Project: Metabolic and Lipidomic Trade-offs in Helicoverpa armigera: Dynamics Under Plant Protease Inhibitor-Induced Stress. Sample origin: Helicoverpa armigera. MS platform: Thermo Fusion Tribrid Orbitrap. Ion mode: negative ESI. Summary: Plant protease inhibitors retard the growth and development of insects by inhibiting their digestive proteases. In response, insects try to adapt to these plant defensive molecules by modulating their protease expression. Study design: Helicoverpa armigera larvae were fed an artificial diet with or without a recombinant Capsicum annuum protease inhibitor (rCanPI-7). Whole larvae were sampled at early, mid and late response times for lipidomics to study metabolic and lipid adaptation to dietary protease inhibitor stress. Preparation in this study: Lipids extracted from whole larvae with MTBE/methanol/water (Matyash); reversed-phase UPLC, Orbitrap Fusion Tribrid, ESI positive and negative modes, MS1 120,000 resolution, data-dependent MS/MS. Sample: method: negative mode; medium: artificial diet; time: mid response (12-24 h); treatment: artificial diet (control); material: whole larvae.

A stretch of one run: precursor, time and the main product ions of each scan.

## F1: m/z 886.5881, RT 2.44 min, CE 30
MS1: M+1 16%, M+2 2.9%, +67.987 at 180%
strong (>30%): 279.233 280.236 281.239
medium (5-30%): 478.292 477.282 476.278
weak (<5%): 214.048

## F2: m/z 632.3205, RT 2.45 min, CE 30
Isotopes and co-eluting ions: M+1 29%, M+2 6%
strong (>30%): 112.985
medium (5-30%): 279.233

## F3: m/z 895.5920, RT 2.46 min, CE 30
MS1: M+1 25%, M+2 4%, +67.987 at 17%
strong (>30%): 486.286 487.289 485.283

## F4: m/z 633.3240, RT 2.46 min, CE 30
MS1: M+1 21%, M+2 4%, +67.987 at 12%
strong (>30%): 112.986
medium (5-30%): 113.989 279.233 280.236
weak (<5%): 485.283

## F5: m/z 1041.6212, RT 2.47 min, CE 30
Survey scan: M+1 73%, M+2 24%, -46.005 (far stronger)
strong (>30%): 152.996 435.251
medium (5-30%): 522.283 410.683 144.075 896.879 218.985
weak (<5%): 910.965 405.719 171.006 119.931 499.203 347.266 198.850

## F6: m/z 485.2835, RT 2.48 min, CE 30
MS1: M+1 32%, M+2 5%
strong (>30%): 485.283
weak (<5%): 485.366 485.201 485.218

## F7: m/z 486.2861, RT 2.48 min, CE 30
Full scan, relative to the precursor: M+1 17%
strong (>30%): 486.286
weak (<5%): 486.203 486.369 486.352

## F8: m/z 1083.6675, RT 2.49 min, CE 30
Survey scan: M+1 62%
strong (>30%): 279.233 504.310
weak (<5%): 242.080 224.069

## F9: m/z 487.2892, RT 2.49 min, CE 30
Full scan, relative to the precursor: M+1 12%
strong (>30%): 487.289
weak (<5%): 173.486

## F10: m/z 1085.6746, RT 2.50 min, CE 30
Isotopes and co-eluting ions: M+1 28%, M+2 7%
strong (>30%): 279.233 280.236 505.313 504.310 506.316
medium (5-30%): 281.239 485.282 1032.188
weak (<5%): 909.311 88.929 181.042 124.841 518.889 544.964

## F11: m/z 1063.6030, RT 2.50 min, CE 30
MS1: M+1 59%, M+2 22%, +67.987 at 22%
strong (>30%): 279.233 476.278
medium (5-30%): 407.293

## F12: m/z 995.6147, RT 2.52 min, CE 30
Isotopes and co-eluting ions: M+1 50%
strong (>30%): 279.233 476.279
weak (<5%): 196.038

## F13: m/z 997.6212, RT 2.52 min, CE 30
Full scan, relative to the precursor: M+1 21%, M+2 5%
strong (>30%): 279.233 280.236 477.282
medium (5-30%): 281.239 478.287 476.278 196.038
weak (<5%): 152.996 214.049

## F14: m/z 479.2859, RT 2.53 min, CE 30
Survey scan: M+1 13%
strong (>30%): 280.236 282.242 281.239 279.233
medium (5-30%): 152.996 171.007 78.959 405.260 198.043
weak (<5%): 196.038 153.999

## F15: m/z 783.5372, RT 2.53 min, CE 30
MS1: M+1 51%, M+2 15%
strong (>30%): 485.283
medium (5-30%): 148.837 148.827
weak (<5%): 148.817

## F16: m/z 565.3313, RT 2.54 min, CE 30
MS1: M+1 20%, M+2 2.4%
strong (>30%): 280.237 279.234
medium (5-30%): 505.314 224.070

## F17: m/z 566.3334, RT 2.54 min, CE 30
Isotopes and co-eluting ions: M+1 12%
strong (>30%): 281.239 280.237 279.233 506.316
medium (5-30%): 224.069 505.313
weak (<5%): 225.073 242.080 226.074 504.310

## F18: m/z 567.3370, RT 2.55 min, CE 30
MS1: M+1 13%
strong (>30%): 280.236 281.239 279.233 282.242 100.934 507.319
medium (5-30%): 158.975 506.315 224.070 486.288
weak (<5%): 505.314 226.074

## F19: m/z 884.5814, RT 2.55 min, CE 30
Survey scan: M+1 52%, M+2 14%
strong (>30%): 279.233
medium (5-30%): 476.278 196.038

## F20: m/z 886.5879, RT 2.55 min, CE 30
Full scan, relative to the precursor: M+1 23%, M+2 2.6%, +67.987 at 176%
strong (>30%): 279.233 280.236
medium (5-30%): 281.239 477.282 478.289 476.278 196.038
weak (<5%): 214.049

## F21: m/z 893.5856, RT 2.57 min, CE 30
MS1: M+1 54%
strong (>30%): 485.283

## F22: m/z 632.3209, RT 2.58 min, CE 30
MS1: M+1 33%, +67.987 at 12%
strong (>30%): 112.985
medium (5-30%): 279.233

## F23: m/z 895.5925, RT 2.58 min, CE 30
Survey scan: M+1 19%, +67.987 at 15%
strong (>30%): 486.286 487.289 485.283
medium (5-30%): 486.326
weak (<5%): 487.329 83.999 221.898 158.901 249.204 259.066 301.134 339.664 90.952

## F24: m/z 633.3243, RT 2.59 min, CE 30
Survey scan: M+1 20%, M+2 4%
strong (>30%): 112.985
medium (5-30%): 113.989 279.234
weak (<5%): 280.237 485.281

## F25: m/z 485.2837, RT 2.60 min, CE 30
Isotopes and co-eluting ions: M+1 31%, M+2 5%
strong (>30%): 485.283
weak (<5%): 485.366 485.201 485.217

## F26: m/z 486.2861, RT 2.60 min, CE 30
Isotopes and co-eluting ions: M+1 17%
strong (>30%): 486.286
weak (<5%): 486.203 486.369

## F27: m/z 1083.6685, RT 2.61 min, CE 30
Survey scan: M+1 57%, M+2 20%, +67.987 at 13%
strong (>30%): 279.233 504.310
medium (5-30%): 224.069

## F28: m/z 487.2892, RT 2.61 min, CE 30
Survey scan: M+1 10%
strong (>30%): 487.289
weak (<5%): 173.492

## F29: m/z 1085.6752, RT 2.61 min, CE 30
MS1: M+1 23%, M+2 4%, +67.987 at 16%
strong (>30%): 279.233 280.236 505.312 504.309 506.317
medium (5-30%): 281.240 409.482 485.284 983.235 615.821 801.433 594.959 774.262 311.373

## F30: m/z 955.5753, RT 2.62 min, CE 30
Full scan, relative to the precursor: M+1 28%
strong (>30%): 279.233 280.236 478.287
medium (5-30%): 477.283 281.239 476.279 196.038 260.319 83.064 405.426 580.250 141.050 337.180 284.185

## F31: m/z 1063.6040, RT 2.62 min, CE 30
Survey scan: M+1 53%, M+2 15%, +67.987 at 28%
strong (>30%): 279.233 476.278
medium (5-30%): 544.266 407.291
weak (<5%): 196.038 408.295

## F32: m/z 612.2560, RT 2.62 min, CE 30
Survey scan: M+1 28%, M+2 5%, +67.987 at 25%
strong (>30%): 279.233 476.279
medium (5-30%): 486.287 196.038 544.268
weak (<5%): 408.295 152.996 485.283

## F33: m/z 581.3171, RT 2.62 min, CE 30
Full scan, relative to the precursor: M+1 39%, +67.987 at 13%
strong (>30%): 485.283

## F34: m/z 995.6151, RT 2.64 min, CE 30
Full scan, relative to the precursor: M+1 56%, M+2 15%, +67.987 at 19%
strong (>30%): 279.233 476.278
weak (<5%): 196.038

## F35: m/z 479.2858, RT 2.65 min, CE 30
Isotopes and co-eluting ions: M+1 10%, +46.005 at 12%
strong (>30%): 280.236 282.242 281.240
medium (5-30%): 279.233 152.996 171.006 78.959 198.043 196.038
weak (<5%): 405.262 216.052

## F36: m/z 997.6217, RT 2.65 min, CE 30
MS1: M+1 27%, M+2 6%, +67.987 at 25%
strong (>30%): 279.233 280.237 477.282
medium (5-30%): 281.239 476.278 478.287 152.996 433.236 196.038 720.525
weak (<5%): 122.928 353.998 235.153 372.987

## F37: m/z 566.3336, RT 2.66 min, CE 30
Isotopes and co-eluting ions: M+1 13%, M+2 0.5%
strong (>30%): 281.239 280.236 279.233 506.316
medium (5-30%): 485.282 224.069 505.313
weak (<5%): 504.310

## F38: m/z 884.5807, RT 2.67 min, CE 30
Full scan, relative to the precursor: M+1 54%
strong (>30%): 279.233
medium (5-30%): 476.278 196.038
weak (<5%): 407.295

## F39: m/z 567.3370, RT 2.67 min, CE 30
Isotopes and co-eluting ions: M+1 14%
strong (>30%): 280.236 281.240 279.233 282.242 507.318
medium (5-30%): 100.934 486.286 158.975 225.073 506.317 224.069
weak (<5%): 505.314 226.074

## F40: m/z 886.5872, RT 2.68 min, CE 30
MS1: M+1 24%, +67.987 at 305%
strong (>30%): 280.237 279.233 148.831 148.841
medium (5-30%): 476.280 148.850 148.822 477.283 148.813 148.859 196.039 603.096 281.240 148.876

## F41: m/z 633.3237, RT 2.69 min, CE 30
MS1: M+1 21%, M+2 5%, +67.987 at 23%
strong (>30%): 112.985
medium (5-30%): 485.283 113.989
weak (<5%): 280.237 505.314 531.092 279.231

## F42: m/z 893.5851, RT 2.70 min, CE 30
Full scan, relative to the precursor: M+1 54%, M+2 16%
strong (>30%): 485.283
weak (<5%): 485.243

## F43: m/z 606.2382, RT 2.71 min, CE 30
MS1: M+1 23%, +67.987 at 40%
strong (>30%): 560.232 298.001 148.829 148.838 196.038 399.163
medium (5-30%): 148.821 148.846 148.854 486.286 164.927 223.965 148.812 148.862

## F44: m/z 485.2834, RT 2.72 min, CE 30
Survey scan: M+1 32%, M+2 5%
strong (>30%): 485.283
weak (<5%): 485.366 485.200 485.217

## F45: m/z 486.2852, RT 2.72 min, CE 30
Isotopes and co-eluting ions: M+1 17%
strong (>30%): 486.286
weak (<5%): 486.369 486.203 486.352

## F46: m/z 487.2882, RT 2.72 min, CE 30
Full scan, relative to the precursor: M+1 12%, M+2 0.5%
strong (>30%): 487.289
weak (<5%): 173.492 173.483

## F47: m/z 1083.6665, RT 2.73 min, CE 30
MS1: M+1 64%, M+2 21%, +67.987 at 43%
strong (>30%): 279.233 504.310
weak (<5%): 382.214 1068.768 503.992 407.220 376.072 1000.634 291.710 150.018 98.878

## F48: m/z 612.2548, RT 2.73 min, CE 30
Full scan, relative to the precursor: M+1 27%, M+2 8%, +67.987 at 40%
strong (>30%): 279.233 476.278
medium (5-30%): 486.287 544.265
weak (<5%): 196.038 408.295 152.996 485.283

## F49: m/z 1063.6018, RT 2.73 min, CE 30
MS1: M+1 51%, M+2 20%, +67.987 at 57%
strong (>30%): 279.233 476.279
medium (5-30%): 544.264 407.291 408.294 1026.267 662.507
weak (<5%): 667.798 890.347 124.126 286.318 227.080 196.038 300.004

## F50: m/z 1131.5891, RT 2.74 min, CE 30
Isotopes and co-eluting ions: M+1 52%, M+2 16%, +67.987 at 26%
strong (>30%): 476.279 279.234
medium (5-30%): 544.266 267.800 270.210 305.682 342.316 1082.457 383.328 87.001 299.968 191.793 248.148 89.038

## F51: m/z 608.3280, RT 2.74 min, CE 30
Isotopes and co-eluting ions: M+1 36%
strong (>30%): 485.283
medium (5-30%): 148.830 148.840
weak (<5%): 279.233 148.848 486.286 148.822 148.857 89.024 148.812

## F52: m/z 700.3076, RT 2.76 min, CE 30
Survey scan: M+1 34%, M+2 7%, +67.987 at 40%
strong (>30%): 112.986
weak (<5%): 279.233

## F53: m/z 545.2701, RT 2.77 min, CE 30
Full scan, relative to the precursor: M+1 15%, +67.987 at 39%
strong (>30%): 280.236 279.233
medium (5-30%): 477.282 163.077 196.038 152.995

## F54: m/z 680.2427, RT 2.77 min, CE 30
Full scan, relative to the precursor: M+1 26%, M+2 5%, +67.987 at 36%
strong (>30%): 279.233 476.278
medium (5-30%): 544.266 196.038 112.985
weak (<5%): 406.975 485.284 565.745 347.805 112.876 663.841 407.008 299.754 317.114

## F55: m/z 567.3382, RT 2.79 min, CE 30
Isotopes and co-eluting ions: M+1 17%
strong (>30%): 280.236 281.239 282.242 279.233 486.287
medium (5-30%): 507.319 485.284 100.933 280.309 118.898 132.857 167.863 242.000
weak (<5%): 153.871

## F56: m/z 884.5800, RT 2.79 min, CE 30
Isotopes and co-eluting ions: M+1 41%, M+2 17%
strong (>30%): 279.233 476.278
medium (5-30%): 112.985 491.875 407.292
weak (<5%): 408.896 408.861 718.625 196.038 77.950 791.173 103.870

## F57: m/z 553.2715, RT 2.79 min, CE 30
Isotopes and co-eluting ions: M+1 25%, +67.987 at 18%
strong (>30%): 485.283
medium (5-30%): 268.236
weak (<5%): 267.232

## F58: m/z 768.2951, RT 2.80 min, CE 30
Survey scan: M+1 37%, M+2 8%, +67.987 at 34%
strong (>30%): 112.985
medium (5-30%): 180.973
weak (<5%): 365.151 148.966 527.673 730.973

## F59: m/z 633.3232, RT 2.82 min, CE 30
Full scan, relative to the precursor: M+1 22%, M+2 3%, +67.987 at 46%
strong (>30%): 112.986
medium (5-30%): 485.284 113.989 408.243
weak (<5%): 139.019 581.026 169.137 406.216 148.127

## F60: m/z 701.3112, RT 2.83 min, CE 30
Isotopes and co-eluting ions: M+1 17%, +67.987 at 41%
strong (>30%): 112.985
medium (5-30%): 485.285 593.031 255.134 292.035 269.764 258.185 402.914 190.881 161.850

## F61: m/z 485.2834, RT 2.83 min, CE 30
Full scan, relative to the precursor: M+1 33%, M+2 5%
strong (>30%): 485.283
weak (<5%): 485.366 485.201 485.217

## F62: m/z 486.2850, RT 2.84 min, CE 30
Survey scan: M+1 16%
strong (>30%): 486.286
weak (<5%): 486.369 486.203 486.352

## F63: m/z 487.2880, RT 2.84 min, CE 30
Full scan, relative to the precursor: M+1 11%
strong (>30%): 487.289
weak (<5%): 173.483 173.493 437.661

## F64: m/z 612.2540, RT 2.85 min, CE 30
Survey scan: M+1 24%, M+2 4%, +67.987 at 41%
strong (>30%): 279.233 476.278
medium (5-30%): 544.266 486.286 408.296 152.996
weak (<5%): 196.038 485.282

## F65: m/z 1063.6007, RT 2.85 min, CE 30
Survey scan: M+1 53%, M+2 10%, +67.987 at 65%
strong (>30%): 279.233 476.278
medium (5-30%): 544.268 380.171 201.054 666.246 226.801 164.116

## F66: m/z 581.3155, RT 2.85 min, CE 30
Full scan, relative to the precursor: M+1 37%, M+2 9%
strong (>30%): 485.283

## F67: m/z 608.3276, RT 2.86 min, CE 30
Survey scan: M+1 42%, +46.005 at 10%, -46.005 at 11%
strong (>30%): 485.283 112.985
medium (5-30%): 279.233
weak (<5%): 281.249

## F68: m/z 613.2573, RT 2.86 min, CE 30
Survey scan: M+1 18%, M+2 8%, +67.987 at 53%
strong (>30%): 280.236 477.281 279.233
medium (5-30%): 409.298 274.695 485.281 76.990 392.134 487.290 104.055 185.816 181.781

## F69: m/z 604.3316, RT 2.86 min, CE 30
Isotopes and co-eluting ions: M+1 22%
strong (>30%): 485.283
medium (5-30%): 279.233
weak (<5%): 485.243 234.179

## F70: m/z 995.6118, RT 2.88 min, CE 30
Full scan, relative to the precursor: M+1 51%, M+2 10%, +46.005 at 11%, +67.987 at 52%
strong (>30%): 279.233 476.277
medium (5-30%): 196.038 933.401 545.930 741.570 83.096
weak (<5%): 279.742 292.879 723.078 803.158 333.993 76.944 887.918

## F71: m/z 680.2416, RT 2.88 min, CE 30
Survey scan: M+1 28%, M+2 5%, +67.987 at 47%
strong (>30%): 279.233 476.278
medium (5-30%): 544.268 112.986 485.285
weak (<5%): 192.237 196.038 490.225 155.955 105.058

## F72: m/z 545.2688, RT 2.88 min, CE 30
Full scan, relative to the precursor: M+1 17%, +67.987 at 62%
strong (>30%): 280.236 279.233
medium (5-30%): 477.282 163.076
weak (<5%): 196.038 409.298 152.996

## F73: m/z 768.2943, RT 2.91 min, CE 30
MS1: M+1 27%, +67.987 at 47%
strong (>30%): 112.985
medium (5-30%): 180.973 528.257 188.835 467.336

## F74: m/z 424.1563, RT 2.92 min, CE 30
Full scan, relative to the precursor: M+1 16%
strong (>30%): 99.926
medium (5-30%): 269.049 83.931 101.941 256.237 360.013 371.225 396.001 324.115 107.941 207.943

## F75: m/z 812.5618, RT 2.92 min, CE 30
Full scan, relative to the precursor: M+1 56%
strong (>30%): 485.283 112.985
medium (5-30%): 148.838 148.828 180.973 148.849 148.819 148.809 248.961 580.451
weak (<5%): 548.312 308.261 790.455 701.096

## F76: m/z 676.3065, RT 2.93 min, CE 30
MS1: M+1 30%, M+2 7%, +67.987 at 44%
strong (>30%): 112.985

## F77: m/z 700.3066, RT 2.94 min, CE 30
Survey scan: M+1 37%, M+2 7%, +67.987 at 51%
strong (>30%): 112.985
medium (5-30%): 406.769 695.395 676.453 381.369 78.942 693.272 549.292
weak (<5%): 180.972 653.157 81.977 99.872

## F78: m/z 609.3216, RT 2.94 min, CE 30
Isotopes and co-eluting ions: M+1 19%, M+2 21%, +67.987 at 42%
strong (>30%): 112.985
medium (5-30%): 486.286 113.989 485.284
weak (<5%): 481.315 525.331 261.270

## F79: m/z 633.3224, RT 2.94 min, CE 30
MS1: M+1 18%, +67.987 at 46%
strong (>30%): 112.985
medium (5-30%): 485.281 270.730 93.041 464.768 548.118 265.083 600.355 400.123 340.276 78.109

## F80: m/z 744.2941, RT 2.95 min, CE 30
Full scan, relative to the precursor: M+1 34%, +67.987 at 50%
strong (>30%): 112.986
medium (5-30%): 180.973
weak (<5%): 644.032

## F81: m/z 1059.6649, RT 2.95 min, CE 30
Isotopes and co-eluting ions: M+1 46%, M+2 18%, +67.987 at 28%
strong (>30%): 255.233 279.233 480.309 148.832 504.309
medium (5-30%): 148.839 148.820 148.826 148.844 148.856 148.850 148.814 190.245 587.615

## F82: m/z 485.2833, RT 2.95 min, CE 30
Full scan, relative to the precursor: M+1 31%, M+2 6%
strong (>30%): 485.283
weak (<5%): 485.366 485.200 485.217

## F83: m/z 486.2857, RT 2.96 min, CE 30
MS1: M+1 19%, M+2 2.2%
strong (>30%): 486.286
weak (<5%): 173.487

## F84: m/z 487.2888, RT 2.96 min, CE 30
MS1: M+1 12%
strong (>30%): 487.289
weak (<5%): 127.896 329.264 88.079

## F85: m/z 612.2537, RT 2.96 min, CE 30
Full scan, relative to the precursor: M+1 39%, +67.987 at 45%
strong (>30%): 279.233 476.278
medium (5-30%): 486.287 544.268 112.985
weak (<5%): 196.038 152.996 116.928 255.820

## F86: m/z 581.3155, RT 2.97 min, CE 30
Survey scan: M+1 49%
strong (>30%): 485.283
weak (<5%): 485.243

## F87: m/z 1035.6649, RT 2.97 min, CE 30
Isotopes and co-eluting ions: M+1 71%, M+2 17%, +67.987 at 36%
strong (>30%): 255.233 480.310

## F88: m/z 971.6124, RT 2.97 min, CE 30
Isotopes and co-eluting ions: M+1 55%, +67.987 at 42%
strong (>30%): 279.233
medium (5-30%): 476.280 255.232
weak (<5%): 196.038 408.296 407.292

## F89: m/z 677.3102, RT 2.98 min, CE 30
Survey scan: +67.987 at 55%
strong (>30%): 112.986
medium (5-30%): 113.989 611.013
weak (<5%): 433.992 119.141 581.002 123.829

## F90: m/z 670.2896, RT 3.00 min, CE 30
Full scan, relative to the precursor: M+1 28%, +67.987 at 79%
strong (>30%): 174.956 146.961
medium (5-30%): 279.233 466.351
weak (<5%): 466.564 582.523 119.999 354.029 459.146 120.163 94.900

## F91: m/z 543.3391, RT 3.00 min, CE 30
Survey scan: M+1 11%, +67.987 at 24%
strong (>30%): 256.236 407.291 257.240 255.233 258.242
medium (5-30%): 483.320 503.680 127.051 294.980
weak (<5%): 281.832 447.348 136.137 167.178 78.070
